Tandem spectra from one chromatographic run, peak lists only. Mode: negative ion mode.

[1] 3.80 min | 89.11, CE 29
88.77|1.00
87.75|0.10

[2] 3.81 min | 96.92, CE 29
96.71|1.00
52.69|0.04

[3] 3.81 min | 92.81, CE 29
92.79|1.00
72.89|0.01
62.06|0.01

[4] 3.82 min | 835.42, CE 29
803.38|1.00
804.43|0.22
771.43|0.21
772.41|0.05
712.43|0.03

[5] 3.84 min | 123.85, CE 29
123.74|1.00
61.72|0.90
79.62|0.74
104.74|0.10
59.85|0.05
103.84|0.04
92.87|0.02
90.72|0.02
91.87|0.02
96.90|0.02

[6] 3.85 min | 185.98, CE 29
166.91|1.00
167.97|0.53
146.99|0.50
165.85|0.48
123.98|0.47
124.94|0.40
140.94|0.31
92.00|0.29
148.00|0.29
90.96|0.17
92.93|0.17
121.89|0.15
116.02|0.14
148.91|0.13
122.84|0.13
141.88|0.13
146.15|0.13
114.75|0.09
110.91|0.09
135.01|0.09
154.96|0.08
116.76|0.08
153.98|0.08
142.93|0.07
157.05|0.06
185.86|0.05
152.88|0.04
88.94|0.04

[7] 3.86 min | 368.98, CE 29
178.83|1.00
142.91|0.12
160.95|0.12
112.96|0.08
118.80|0.08
131.00|0.03

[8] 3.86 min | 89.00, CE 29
88.74|1.00
87.88|0.15

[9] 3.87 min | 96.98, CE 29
96.64|1.00
52.71|0.03

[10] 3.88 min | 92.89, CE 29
92.77|1.00
91.94|0.19

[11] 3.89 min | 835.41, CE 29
803.32|1.00
804.38|0.39
771.45|0.32
772.49|0.17
712.31|0.06
727.43|0.05
728.44|0.02

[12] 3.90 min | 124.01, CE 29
61.80|1.00
79.67|0.63
123.85|0.44
90.70|0.05
96.74|0.03
104.84|0.03
59.77|0.03
78.34|0.02
94.84|0.02
104.19|0.02

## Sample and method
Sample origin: Nicotiana tabacum
Material: leaf
Method: LC-MS negative ion mode, Thermo LTQ
Strain: White Burley
Dataset: M-CMV infected Nicotiana tabacum
